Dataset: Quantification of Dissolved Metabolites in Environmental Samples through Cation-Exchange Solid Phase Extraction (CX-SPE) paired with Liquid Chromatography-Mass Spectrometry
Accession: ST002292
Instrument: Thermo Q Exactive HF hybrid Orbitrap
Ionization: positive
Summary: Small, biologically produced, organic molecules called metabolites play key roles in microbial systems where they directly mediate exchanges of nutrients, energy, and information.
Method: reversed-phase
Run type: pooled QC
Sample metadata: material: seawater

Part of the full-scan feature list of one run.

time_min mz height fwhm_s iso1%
0.63 172.956 2.0e6 1 -
0.63 221.977 1.8e6 1 -
0.63 272.998 1.7e6 1 -
0.63 130.492 1.7e6 1 -
0.63 181.072 1.7e6 1 -
0.63 147.031 1.6e6 2 -
0.63 113.964 1.6e6 2 -
0.63 223.974 1.5e6 2 -
0.63 173.982 1.4e6 1 -
0.63 283.933 1.4e6 1 -
0.63 259.016 1.4e6 1 -
0.63 257.020 1.3e6 1 -
0.63 139.988 1.3e6 2 -
0.63 116.976 1.2e6 1 -
0.63 330.059 1.2e6 1 -
0.63 219.987 1.0e6 1 -
0.63 239.984 9.4e5 1 -
0.63 222.492 9.2e5 1 -
0.63 331.963 8.6e5 1 -
0.63 109.522 8.0e5 1 -
0.63 180.045 8.0e5 1 -
0.63 323.091 7.7e5 1 -
0.63 171.006 7.7e5 1 -
0.63 266.016 7.3e5 1 -
0.63 267.013 6.8e5 1 -
0.63 124.038 6.7e5 1 -
0.63 212.074 6.4e5 2 -
0.63 152.033 5.7e5 1 -
0.63 261.962 4.9e5 1 -
0.63 184.986 4.9e5 2 -
0.63 103.051 4.8e5 1 -
0.63 371.086 4.8e5 1 -
0.63 233.960 1.3e7 1 12
0.63 182.033 1.1e7 1 7
0.63 141.006 9.9e6 2 4
0.63 128.019 6.7e6 2 -
0.63 161.006 4.3e6 2 -
0.63 159.017 3.2e6 1 14
0.63 143.997 2.5e6 2 14
0.63 254.987 1.7e6 2 -
